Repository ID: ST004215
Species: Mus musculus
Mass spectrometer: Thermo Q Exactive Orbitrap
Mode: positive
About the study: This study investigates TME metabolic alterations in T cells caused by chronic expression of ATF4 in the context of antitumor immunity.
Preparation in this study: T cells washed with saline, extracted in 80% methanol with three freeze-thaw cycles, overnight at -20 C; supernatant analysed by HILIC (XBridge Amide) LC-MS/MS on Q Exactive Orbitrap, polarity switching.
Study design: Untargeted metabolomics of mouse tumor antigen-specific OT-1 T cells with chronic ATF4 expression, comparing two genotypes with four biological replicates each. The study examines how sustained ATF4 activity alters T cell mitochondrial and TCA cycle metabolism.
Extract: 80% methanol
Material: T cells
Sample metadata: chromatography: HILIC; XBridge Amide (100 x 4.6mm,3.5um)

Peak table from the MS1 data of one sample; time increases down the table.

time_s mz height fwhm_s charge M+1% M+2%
501 166.0933 3.7e4 55 - - -
501 62.9819 2.1e4 9 - - -
503 290.2432 5.6e5 10 1 15 -
503 60.0446 4.6e5 63 - - -
503 104.1069 3.7e5 10 - - -
503 104.9923 2.9e5 44 - - -
503 78.9556 1.3e5 34 - - -
503 173.1712 3.2e4 7 - - -
504 60.0639 3.5e4 22 - - -
504 99.0916 2.9e4 24 - - -
506 201.9334 2.3e5 22 - - -
506 169.9856 1.4e5 17 - - -
506 548.4163 1.3e5 10 - - -
506 138.0912 8.5e4 251 - - -
506 155.1177 8.2e4 280 - - -
506 348.9294 5.3e4 9 - - -
506 245.2331 4.9e4 34 - - -
506 174.1618 3.8e4 7 - - -
506 272.1500 3.6e4 94 - - -
506 143.1177 3.2e4 10 - - -
506 146.1728 3.2e4 15 - - -
506 137.0457 2.1e4 12 - - -
508 434.3116 4.8e5 5 1 25 -
508 393.2851 4.0e5 10 1 21 -
508 194.1173 3.6e5 53 - - -
508 126.0158 2.2e5 25 - - -
508 310.9738 7.8e4 17 - - -
508 294.9997 6.5e4 17 - - -
508 262.1646 4.5e4 7 - - -
508 152.0705 4.3e4 226 - - -
508 326.9474 3.9e4 30 - - -
508 420.0144 3.3e4 24 - - -
508 224.1390 3.1e4 183 - - -
508 286.1755 2.6e4 55 - - -
508 135.1013 2.5e4 17 - - -
508 153.1383 2.4e4 41 - - -
508 211.0120 2.4e4 14 - - -
508 148.1160 2.2e4 24 - - -
510 148.0966 1.3e5 27 - - -
510 146.1588 8.3e4 27 - - -
510 435.9883 6.9e4 27 - - -
510 215.2227 6.2e4 32 - - -
510 561.0021 2.9e4 14 - - -
510 451.9623 2.8e4 7 - - -
510 205.1187 2.1e4 24 - - -
511 398.0322 2.0e5 24 - - -
511 414.0065 1.8e5 22 - - -
511 136.0755 1.5e5 94 - - -
511 130.0975 1.3e5 14 - - -
511 69.0448 1.2e5 260 - - -
511 523.0472 1.1e5 20 - - -
511 159.1683 5.1e4 24 - - -
511 246.0216 4.3e4 24 - - -
511 122.0634 3.7e4 113 - - -
511 257.2330 3.1e4 19 - - -
511 400.0280 2.8e4 22 - - -
511 261.1230 2.7e4 102 - - -
513 129.1385 5.0e5 37 1 7 -
513 141.0657 4.7e5 20 1 7 -
513 297.1585 2.0e5 10 - - -
513 189.0302 1.9e5 27 - - -
513 147.1620 1.5e5 44 - - -
513 126.0293 1.1e5 25 - - -
513 188.1755 1.0e5 19 - - -
513 126.0126 6.0e4 24 - - -
513 386.1018 5.5e4 12 - - -
513 126.0323 5.4e4 20 - - -
513 225.2071 4.9e4 24 - - -
513 73.0760 3.9e4 15 - - -
513 169.1333 3.9e4 66 - - -
513 231.2175 3.5e4 26 - - -
513 143.0535 3.2e4 10 - - -
513 184.1330 2.8e4 20 - - -
513 230.0435 2.5e4 12 - - -
513 194.0922 2.2e4 19 - - -
513 216.0977 1.9e4 12 - - -
515 261.0875 5.6e5 8 - - -
515 364.1199 4.7e5 8 1 9 9
515 236.1489 2.3e5 27 - - -
515 477.2041 2.2e5 7 - - -
515 243.1006 1.8e5 19 - - -
515 229.2271 1.6e5 14 - - -
515 489.1349 1.4e5 8 - - -
515 356.1841 1.1e5 8 - - -
515 190.1072 8.0e4 12 - - -
515 614.1479 6.8e4 10 - - -
515 511.1167 6.6e4 8 - - -
515 527.0901 4.6e4 7 - - -
515 126.0741 4.5e4 27 - - -
515 307.0951 4.2e4 10 - - -
515 165.0545 4.2e4 17 - - -
515 125.9836 3.8e4 19 - - -
515 180.1130 2.7e4 31 - - -
515 257.1857 2.2e4 20 - - -
516 74.0712 5.2e4 8 - - -
516 194.0479 5.0e4 36 - - -
516 144.0455 4.8e4 20 - - -
516 204.1126 4.7e4 19 - - -
516 97.0760 4.6e4 280 - - -
516 186.1122 3.5e4 34 - - -
516 196.1330 3.4e4 114 - - -
516 269.1855 3.3e4 26 - - -
516 152.0470 3.3e4 14 - - -
516 183.1490 2.2e4 10 - - -
516 222.1235 2.2e4 13 - - -
516 255.1698 1.9e4 20 - - -
518 116.0654 2.0e5 12 - - -
518 132.1187 7.1e4 58 - - -
518 126.0912 3.0e4 8 - - -
518 226.1046 2.9e4 8 - - -
518 175.1310 2.3e4 43 - - -
520 88.0756 5.2e5 25 1 6 -
520 126.0257 3.6e5 20 - - -
520 126.0371 9.2e4 17 - - -
520 116.0833 7.2e4 24 - - -
520 109.0760 5.0e4 138 - - -
520 188.2005 3.7e4 106 - - -
520 178.1336 3.0e4 17 - - -
521 126.0266 4.4e5 22 - - -
521 84.0807 4.3e5 399 - - -
521 129.1022 2.6e5 227 - - -
521 393.0770 1.9e5 20 - - -
521 501.0651 1.7e5 19 - - -
521 273.0180 1.5e5 25 - - -
521 257.1162 1.3e5 24 - - -
521 539.0214 1.3e5 24 - - -
521 126.0050 9.6e4 17 - - -
521 116.0550 8.3e4 14 - - -
521 626.0785 7.7e4 19 - - -
521 75.0553 6.5e4 283 - - -
521 664.0344 5.7e4 20 - - -
521 144.0477 5.4e4 24 - - -
521 288.9919 4.9e4 25 - - -
521 151.1227 4.3e4 53 - - -
521 185.0589 4.1e4 24 - - -
521 648.0601 4.0e4 8 - - -
521 503.0608 3.4e4 15 - - -
521 520.0874 3.3e4 12 - - -
521 157.0639 3.2e4 17 - - -
521 395.0725 3.0e4 10 - - -
523 127.0212 4.8e5 22 - - -
523 116.0661 3.7e5 10 - - -
523 518.0918 1.8e5 20 - - -
523 616.1273 1.1e5 10 - - -
523 116.0630 1.0e5 25 - - -
523 149.9994 7.6e4 27 - - -
523 165.1020 7.1e4 295 - - -
523 416.0026 5.3e4 20 - - -
523 741.1401 4.9e4 10 - - -
523 643.1042 4.9e4 17 - - -
523 143.0426 4.8e4 15 - - -
523 94.0650 4.0e4 433 - - -
523 142.0861 3.7e4 46 - - -
523 186.0541 3.0e4 15 - - -
523 168.0473 2.8e4 8 - - -
523 152.1180 2.1e4 36 - - -
525 491.1136 2.3e5 12 1 20 16
525 127.0189 2.1e5 22 - - -
525 108.0112 1.2e5 22 - - -
525 126.0387 1.2e5 19 - - -
525 126.0065 1.1e5 20 - - -
525 112.0869 9.4e4 277 - - -
525 366.0991 6.9e4 12 - - -
525 481.1628 4.9e4 8 - - -
525 80.9636 4.0e4 17 - - -
525 763.1210 3.4e4 8 - - -
525 106.0684 2.7e4 44 - - -
525 140.0697 2.7e4 22 - - -
525 169.0606 2.0e4 22 - - -
526 157.0970 3.4e5 24 1 10 -
526 388.0807 1.2e5 14 - - -
526 773.0742 5.7e4 20 - - -
526 146.1589 5.4e4 34 - - -
526 126.0087 5.1e4 14 - - -
526 165.9729 4.6e4 10 - - -
526 126.0600 4.2e4 8 - - -
526 214.1182 2.9e4 161 - - -
526 135.1013 2.9e4 154 - - -
526 342.1804 2.3e4 48 - - -
528 116.0663 5.6e5 19 - - -
528 132.0969 3.4e5 77 - - -
528 513.0956 7.9e4 12 - - -
528 529.0698 6.9e4 14 - - -
528 144.0805 3.8e4 143 - - -
528 215.1023 3.1e4 42 - - -
528 60.0639 2.7e4 19 - - -
528 220.1176 2.7e4 46 - - -
528 120.1017 2.6e4 22 - - -
530 247.0573 2.8e5 19 - - -
530 491.3222 1.6e5 8 - - -
530 404.0549 9.2e4 14 - - -
530 503.1442 6.2e4 7 - - -
530 116.0364 5.4e4 15 - - -
530 294.1541 4.9e4 46 - - -
530 175.1188 2.9e4 15 - - -
530 202.1434 1.9e4 10 - - -
531 116.0672 4.6e5 15 - - -
531 116.0757 4.2e5 12 - - -
531 185.9595 3.4e5 37 - - -
531 205.0680 7.3e4 14 - - -
